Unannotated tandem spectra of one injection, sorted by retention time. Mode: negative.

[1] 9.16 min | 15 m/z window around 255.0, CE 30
103.0  0.608
117.0  0.560
121.0  0.223
131.0  1.000
132.0  0.158
133.0  0.136
145.0  0.130
159.0  0.221
175.0  0.114
189.0  0.199
203.0  0.183
215.0  0.202
231.0  0.182
255.2  0.370

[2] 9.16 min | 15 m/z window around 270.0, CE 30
62.0  0.098
103.0  0.263
105.0  0.047
115.0  0.082
117.0  0.080
121.0  0.050
131.0  1.000
132.0  0.135
133.0  0.188
147.0  0.143
159.0  0.574
160.0  0.080
161.0  0.119
175.0  0.094

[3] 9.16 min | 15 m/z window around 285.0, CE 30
62.0  0.096
69.0  0.100
103.0  0.122
119.0  0.147
131.0  0.522
132.0  0.083
133.0  0.164
147.0  1.000
159.0  0.233
161.0  0.093
175.0  0.704
225.0  0.118
253.0  0.174
283.3  0.237

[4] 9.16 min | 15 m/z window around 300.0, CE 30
62.0  0.038
119.0  0.164
131.0  0.031
147.0  1.000
148.0  0.021
175.0  0.651
176.0  0.020
183.0  0.027
220.9  0.029
297.2  0.048

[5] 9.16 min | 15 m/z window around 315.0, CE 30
62.0  0.073
133.0  0.066
147.0  0.292
151.0  0.072
151.0  0.072
175.0  0.194
178.9  0.065
181.0  0.069
183.0  0.558
184.0  0.081
234.9  0.090
311.2  1.000
312.2  0.188
313.2  0.079

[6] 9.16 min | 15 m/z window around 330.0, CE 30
69.0  0.428
87.0  0.062
103.0  0.058
131.0  0.071
147.0  0.061
167.0  0.253
183.0  0.627
184.0  0.086
197.0  0.065
309.0  0.077
325.2  1.000
326.2  0.240
327.2  0.052
327.3  0.111

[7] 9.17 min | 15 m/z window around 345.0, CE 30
87.0  0.142
103.0  0.179
131.0  0.361
133.0  0.212
147.0  0.258
161.0  0.142
175.0  0.196
183.0  0.778
220.9  0.153
266.9  0.137
310.9  0.155
339.2  1.000
340.2  0.240
343.3  0.221

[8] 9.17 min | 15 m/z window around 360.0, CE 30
131.0  0.519
133.0  0.244
147.0  1.000
151.0  0.228
159.0  0.319
175.0  0.637
181.0  0.302
209.0  0.417
220.9  0.261
234.9  0.400
253.0  0.186
266.9  0.170
311.0  0.244
339.0  0.364

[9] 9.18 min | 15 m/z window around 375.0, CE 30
87.0  0.170
103.0  0.219
117.0  0.123
131.0  0.420
147.0  1.000
175.0  0.940
189.0  0.120
217.0  0.168
255.2  0.174
310.9  0.121
311.2  0.104
313.2  0.174
341.2  0.179
369.2  0.187

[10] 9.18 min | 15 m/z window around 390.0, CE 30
103.0  0.506
117.0  0.261
131.0  1.000
132.0  0.127
133.0  0.263
147.0  0.493
159.0  0.498
161.0  0.251
164.9  0.163
175.0  0.375
232.9  0.237
260.9  0.131
341.3  0.249
369.2  0.266

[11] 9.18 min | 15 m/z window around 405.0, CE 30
103.0  0.178
117.0  0.079
131.0  0.667
132.0  0.150
133.0  0.207
147.0  0.893
159.0  0.433
161.0  0.187
164.9  0.073
175.0  1.000
248.9  0.072
275.0  0.127
276.9  0.089
288.9  0.210

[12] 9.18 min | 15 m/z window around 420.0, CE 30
87.0  0.033
103.0  0.033
119.0  0.077
131.0  0.221
133.0  0.082
147.0  0.830
159.0  0.130
161.0  0.076
175.0  1.000
176.0  0.033
276.9  0.093
288.9  0.088
304.9  0.139
387.3  0.036

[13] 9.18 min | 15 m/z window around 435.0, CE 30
57.0  0.042
87.0  0.047
119.0  0.070
131.0  0.079
147.0  0.831
175.0  1.000
220.9  0.038
234.9  0.046
253.0  0.036
264.9  0.054
304.9  0.177
325.2  0.041
339.0  0.037
350.9  0.045

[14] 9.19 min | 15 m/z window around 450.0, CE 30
57.0  0.326
87.0  0.354
103.0  0.393
131.0  0.732
133.0  0.271
147.0  1.000
159.0  0.391
175.0  0.868
234.9  0.550
259.0  0.205
264.9  0.235
275.0  0.206
311.0  0.218
339.0  0.374

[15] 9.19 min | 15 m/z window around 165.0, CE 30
69.0  0.771
71.0  0.021
87.0  0.117
103.0  0.801
104.0  0.120
105.0  0.170
115.0  0.034
119.0  0.051
131.0  1.000
132.0  0.160
133.0  0.247
147.0  0.029
159.0  0.028

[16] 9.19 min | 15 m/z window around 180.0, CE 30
62.0  0.023
119.0  0.571
147.0  1.000
148.0  0.022
151.0  0.026
175.0  0.067

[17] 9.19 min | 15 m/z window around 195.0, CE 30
62.0  0.259
87.0  0.103
109.0  0.181
123.0  0.153
133.0  0.359
151.0  0.453
153.0  0.251
154.9  0.256
155.1  0.104
161.0  0.287
167.0  0.147
169.0  1.000
181.0  0.290
183.0  0.264

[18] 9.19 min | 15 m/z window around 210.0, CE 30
103.0  0.106
131.0  0.092
144.0  0.320
169.0  0.724
181.0  0.164
183.0  1.000
184.0  0.108
185.0  0.082
189.0  0.080
197.0  0.112
198.0  0.359
201.0  0.092
204.0  0.239
207.0  0.108

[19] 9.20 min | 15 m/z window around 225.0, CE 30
69.0  0.102
103.0  0.121
113.0  0.140
131.0  0.362
133.0  0.168
147.0  0.086
153.0  0.228
159.0  0.198
167.0  0.314
181.0  0.365
195.0  0.482
196.0  0.088
197.0  1.000
198.0  0.135

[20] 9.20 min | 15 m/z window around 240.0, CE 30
103.0  0.188
131.0  0.212
133.0  0.417
147.0  0.352
151.0  0.638
153.0  0.111
163.0  0.180
175.0  0.251
181.0  0.644
182.0  0.129
209.0  1.000
210.0  0.208
211.0  0.189
217.0  0.129

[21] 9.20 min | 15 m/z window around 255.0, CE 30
103.0  0.517
117.0  0.545
121.0  0.187
131.0  1.000
132.0  0.118
133.0  0.140
148.9  0.106
159.0  0.235
175.0  0.137
189.0  0.172
203.0  0.154
215.0  0.205
231.0  0.172
255.2  0.373

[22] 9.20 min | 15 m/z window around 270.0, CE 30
62.0  0.079
103.0  0.304
115.0  0.077
117.0  0.069
121.0  0.066
131.0  1.000
132.0  0.158
133.0  0.197
147.0  0.145
148.0  0.056
159.0  0.584
160.0  0.085
161.0  0.128
175.0  0.094

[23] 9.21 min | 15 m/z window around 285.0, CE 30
62.0  0.117
69.0  0.085
81.0  0.107
103.0  0.164
119.0  0.163
131.0  0.597
133.0  0.195
147.0  1.000
159.0  0.287
161.0  0.090
175.0  0.841
225.0  0.100
253.0  0.230
283.3  0.300

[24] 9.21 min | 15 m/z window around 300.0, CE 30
62.0  0.040
119.0  0.157
131.0  0.027
147.0  1.000
148.0  0.029
175.0  0.735
176.0  0.021
183.0  0.032
220.9  0.035
297.2  0.056

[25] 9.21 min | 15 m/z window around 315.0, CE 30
57.0  0.060
62.0  0.060
87.0  0.061
99.0  0.057
133.0  0.064
147.0  0.284
151.0  0.074
151.0  0.066
175.0  0.178
183.0  0.547
184.0  0.070
234.9  0.081
311.2  1.000
312.2  0.203

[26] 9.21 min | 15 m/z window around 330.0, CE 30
57.0  0.069
69.0  0.462
87.0  0.083
97.1  0.044
103.0  0.055
117.0  0.046
147.0  0.084
167.0  0.282
183.0  0.673
184.0  0.080
309.0  0.076
325.2  1.000
326.2  0.230
327.3  0.099

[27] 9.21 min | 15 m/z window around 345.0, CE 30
87.0  0.112
103.0  0.174
117.0  0.113
131.0  0.291
133.0  0.116
147.0  0.229
183.0  0.704
195.0  0.118
220.9  0.107
266.9  0.114
310.9  0.134
339.2  1.000
340.2  0.270
343.3  0.175

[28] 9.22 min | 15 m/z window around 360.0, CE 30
131.0  0.532
133.0  0.297
147.0  1.000
159.0  0.268
175.0  0.732
181.0  0.304
209.0  0.481
220.9  0.291
234.9  0.430
253.0  0.228
280.9  0.190
296.9  0.152
311.0  0.252
339.0  0.469

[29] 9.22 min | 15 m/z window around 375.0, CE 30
57.0  0.104
103.0  0.196
117.0  0.098
131.0  0.325
133.0  0.122
147.0  1.000
159.0  0.097
175.0  0.778
217.0  0.167
255.2  0.155
304.9  0.141
313.2  0.211
341.2  0.177
369.2  0.119

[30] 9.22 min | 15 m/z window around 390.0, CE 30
57.0  0.159
103.0  0.486
117.0  0.226
131.0  1.000
133.0  0.267
147.0  0.515
159.0  0.435
161.0  0.184
164.9  0.162
175.0  0.359
232.9  0.171
283.3  0.166
341.3  0.235
369.2  0.254

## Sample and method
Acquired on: Thermo Q Exactive Orbitrap
Preparation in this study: His6-tagged bait purified on Ni-NTA magnetic beads, size-exclusion cleanup, ligands released in 80% methanol; C18 reversed-phase LC, Q Exactive Orbitrap, positive and negative full MS 50-1000 m/z at 70,000 resolution.
Run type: standard
Method: negative ion mode, C18 reversed phase
Material: small molecule standard mixes
Run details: chromatography: Reversed phase; Thermo Hypersil GOLD aQ C18 (100 x 2.1mm,1.9um); pulldowngroup: standards
Project: The native small molecule interaction landscape of transcription factors and essential enzymes in E. coli
Accession: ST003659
